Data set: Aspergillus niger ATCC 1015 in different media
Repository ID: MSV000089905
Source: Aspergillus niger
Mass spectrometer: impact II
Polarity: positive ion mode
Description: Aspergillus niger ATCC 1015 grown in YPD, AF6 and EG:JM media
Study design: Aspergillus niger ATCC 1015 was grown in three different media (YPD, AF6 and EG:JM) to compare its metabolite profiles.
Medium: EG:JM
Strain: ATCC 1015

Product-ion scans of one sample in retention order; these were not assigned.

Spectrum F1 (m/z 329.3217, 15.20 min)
# mz;rel_int
151.070;42
169.011;47
186.929;63
190.835;58
195.832;55
197.889;53
202.869;70
207.830;44
210.989;56
225.018;43
225.803;47
231.059;100
232.770;43
237.877;51
242.882;48
244.796;55
253.038;47
270.278;66

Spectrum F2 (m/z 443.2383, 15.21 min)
# mz;rel_int
310.158;27
338.191;36
339.190;26
340.208;26
357.202;28
364.192;62
382.180;28
385.814;27
387.165;29
398.238;29
401.760;31
402.206;59
405.171;100
406.177;31
416.244;33
417.213;28
423.182;59
424.089;74

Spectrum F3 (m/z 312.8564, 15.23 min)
# mz;rel_int
122.101;17
141.966;20
160.834;18
168.866;22
172.856;23
180.839;38
185.889;55
190.869;31
193.898;20
203.900;57
222.898;20
229.861;19
234.765;18
237.880;25
250.895;39
253.851;20
254.161;20
256.262;100

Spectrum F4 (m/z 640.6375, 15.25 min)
# mz;rel_int
133.044;4
311.312;15
321.891;4
329.322;23
330.325;9
331.323;4
405.322;7
422.740;4
507.317;15
584.812;4
603.233;4
605.064;4
605.433;18
606.431;12
607.429;6
620.192;4
624.441;4
640.635;100

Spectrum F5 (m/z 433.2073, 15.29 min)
# mz;rel_int
127.987;28
137.101;58
141.965;60
149.020;34
150.936;26
154.996;32
169.998;100
171.000;31
174.873;28
181.937;34
183.145;32
212.045;46
254.097;30
294.840;35
298.975;30
299.831;26
309.170;28
313.142;30

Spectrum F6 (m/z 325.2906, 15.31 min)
# mz;rel_int
162.829;16
207.826;19
225.839;27
235.833;29
242.797;100
244.794;43
245.803;32
246.790;21
246.858;27
252.870;19
260.807;51
261.813;23
262.806;58
270.801;21
279.092;47
285.280;44
297.261;23
325.292;29

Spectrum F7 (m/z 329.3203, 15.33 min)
# mz;rel_int
137.980;52
164.825;52
164.869;79
172.859;55
190.835;57
191.075;51
192.832;76
201.951;67
207.827;50
208.834;63
215.809;51
227.192;63
238.822;69
239.830;64
244.792;100
245.849;62
254.865;52
270.278;53

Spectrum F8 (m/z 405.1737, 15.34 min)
# mz;rel_int
116.957;53
169.996;77
181.014;40
182.969;47
184.014;100
185.078;74
193.974;36
198.028;81
207.026;47
213.842;36
230.868;40
240.079;65
266.831;46
276.845;37
280.792;37
282.128;37
307.771;42
341.235;44

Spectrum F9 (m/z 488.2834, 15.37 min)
# mz;rel_int
181.048;39
184.013;56
192.954;40
210.848;43
224.830;41
225.048;43
226.062;51
240.077;100
247.978;39
254.097;59
262.065;55
264.926;40
281.881;40
310.160;41
310.762;49
312.768;74
358.782;45
406.788;45

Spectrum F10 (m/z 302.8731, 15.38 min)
# mz;rel_int
172.858;98
176.926;23
190.868;36
200.866;29
204.932;61
217.856;74
217.954;52
221.959;25
235.866;28
242.244;33
258.884;31
260.859;33
262.855;100
263.864;42
280.867;59
282.276;70
283.262;44
284.292;28

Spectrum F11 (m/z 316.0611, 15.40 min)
# mz;rel_int
128.100;26
131.924;29
164.825;33
171.086;24
184.008;25
184.854;29
192.837;30
205.834;29
208.878;29
213.867;31
214.896;31
217.860;29
223.846;35
227.837;25
228.873;30
232.767;31
256.263;100
312.327;48

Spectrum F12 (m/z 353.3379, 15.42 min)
# mz;rel_int
127.086;100
143.050;47
162.983;53
168.861;64
185.888;84
199.181;55
203.854;61
209.922;59
221.913;76
224.830;53
225.043;64
225.840;53
227.197;73
232.770;61
252.824;66
270.840;45
279.247;45
336.196;57

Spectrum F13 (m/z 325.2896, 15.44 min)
# mz;rel_int
174.987;35
183.098;31
242.797;44
243.804;23
244.794;37
245.801;24
246.859;41
252.874;23
253.997;21
260.809;40
275.884;25
279.090;51
282.279;24
283.825;41
285.279;75
285.821;48
301.832;23
325.290;100

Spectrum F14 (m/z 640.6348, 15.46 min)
# mz;rel_int
119.028;26
129.104;16
133.045;37
171.151;16
199.184;29
211.138;24
241.233;16
273.259;19
311.315;72
312.314;29
313.315;18
325.833;18
329.323;100
330.323;38
483.021;16
491.102;16
507.319;23
605.431;27

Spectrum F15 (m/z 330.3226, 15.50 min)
# mz;rel_int
174.989;56
183.096;52
201.953;68
244.795;100
245.802;59
246.858;89
248.856;72
251.947;58
254.867;49
262.810;58
270.280;66
272.874;52
285.275;75
286.281;47
291.894;52
311.312;46
313.271;67
328.337;87

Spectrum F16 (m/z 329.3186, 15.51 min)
# mz;rel_int
121.009;40
138.967;50
149.934;42
164.826;42
164.868;56
165.870;44
180.863;46
182.835;51
190.865;62
208.830;57
217.809;49
227.881;50
233.834;52
235.832;100
245.848;51
254.904;57
260.832;56
270.278;72

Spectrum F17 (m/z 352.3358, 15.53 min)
# mz;rel_int
114.961;46
127.088;46
164.869;58
168.863;49
172.859;49
190.866;53
198.871;47
211.013;63
213.899;49
224.072;49
227.197;100
227.802;57
232.881;50
240.852;59
247.866;47
269.317;47
280.131;59
336.192;82

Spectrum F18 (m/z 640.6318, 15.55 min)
# mz;rel_int
311.311;25
329.322;13
330.326;4
371.318;5
387.309;5
405.316;3
466.909;3
507.322;11
508.318;7
509.321;4
564.369;3
598.959;4
605.428;23
606.433;13
607.428;5
608.438;6
623.440;4
640.634;100

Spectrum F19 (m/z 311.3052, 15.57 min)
# mz;rel_int
131.081;26
140.866;23
141.951;23
162.828;34
165.925;25
165.943;22
169.864;26
172.857;26
178.065;22
203.899;30
207.872;30
218.865;34
221.890;28
229.872;22
237.874;22
238.881;23
256.260;100
267.870;25

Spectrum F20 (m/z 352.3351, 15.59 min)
# mz;rel_int
113.072;47
125.000;54
140.982;46
149.929;54
162.874;58
172.858;77
192.019;83
211.139;100
226.847;49
227.199;78
242.839;61
251.812;53
260.848;46
267.076;76
276.856;53
280.131;58
285.085;83
336.193;55

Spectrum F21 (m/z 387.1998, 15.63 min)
# mz;rel_int
129.048;24
149.019;100
167.030;30
210.057;11
227.125;12
259.189;11
279.154;11
303.040;13
305.809;13
319.843;11
328.878;12
328.897;12
329.895;11
336.934;11
342.889;11
343.103;14
345.057;16
371.228;14

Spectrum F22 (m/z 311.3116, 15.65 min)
# mz;rel_int
141.952;14
156.886;13
172.857;21
176.967;12
186.890;13
225.046;14
243.874;12
249.221;13
250.896;11
254.866;59
256.262;100
256.869;14
257.263;21
258.860;14
268.909;14
270.835;14
272.875;12
283.872;13

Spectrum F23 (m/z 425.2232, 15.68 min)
# mz;rel_int
141.955;20
266.166;35
282.278;34
310.158;100
311.161;25
328.172;19
335.860;21
336.191;22
338.188;58
339.196;39
346.136;53
364.145;34
367.877;18
383.175;34
387.162;48
405.173;66
407.081;19
423.187;19

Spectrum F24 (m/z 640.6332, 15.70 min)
# mz;rel_int
133.045;6
211.141;3
311.311;12
312.315;6
313.311;3
329.323;12
330.321;4
371.313;6
372.319;6
403.341;3
406.324;3
507.319;13
508.320;10
509.324;4
605.430;16
606.429;17
607.430;3
640.635;100

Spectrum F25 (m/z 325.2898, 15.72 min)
# mz;rel_int
177.159;19
183.097;53
242.797;55
244.794;43
248.854;24
258.859;20
260.807;52
262.806;20
264.870;19
278.819;20
279.091;57
280.095;29
282.278;18
283.825;34
285.276;100
286.278;23
311.309;32
325.291;88

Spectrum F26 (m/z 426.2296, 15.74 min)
# mz;rel_int
133.044;41
150.039;20
239.146;34
282.277;19
294.201;27
310.157;100
311.163;20
338.191;37
339.194;26
341.196;23
346.135;18
370.199;22
387.162;43
387.205;21
389.158;18
405.172;62
406.078;19
407.172;26

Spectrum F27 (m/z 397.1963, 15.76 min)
# mz;rel_int
169.998;51
184.015;33
195.118;44
196.013;25
224.120;42
238.989;28
252.077;40
253.992;32
254.020;28
263.020;25
291.854;27
308.142;25
310.058;26
310.156;40
312.168;100
329.174;40
335.192;48
336.172;29

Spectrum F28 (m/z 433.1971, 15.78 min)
# mz;rel_int
254.094;22
268.110;18
282.126;13
308.161;21
310.158;100
311.164;14
338.190;27
356.163;20
356.201;27
374.171;18
374.211;18
392.222;34
397.190;48
397.227;26
407.174;14
409.206;22
415.203;34
415.242;18

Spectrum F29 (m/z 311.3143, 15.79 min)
# mz;rel_int
164.867;35
172.129;28
172.858;28
173.869;27
177.971;24
191.854;45
196.860;26
196.881;33
197.016;25
203.899;25
208.834;26
209.867;29
215.872;43
230.884;25
233.842;30
234.895;26
256.263;100
263.857;25

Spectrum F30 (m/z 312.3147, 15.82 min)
# mz;rel_int
115.049;22
160.984;19
164.868;37
165.947;20
167.062;14
174.855;19
180.016;17
190.914;14
192.873;13
196.054;14
213.837;14
225.882;17
226.847;16
232.767;15
237.876;14
245.890;16
250.893;14
256.262;100
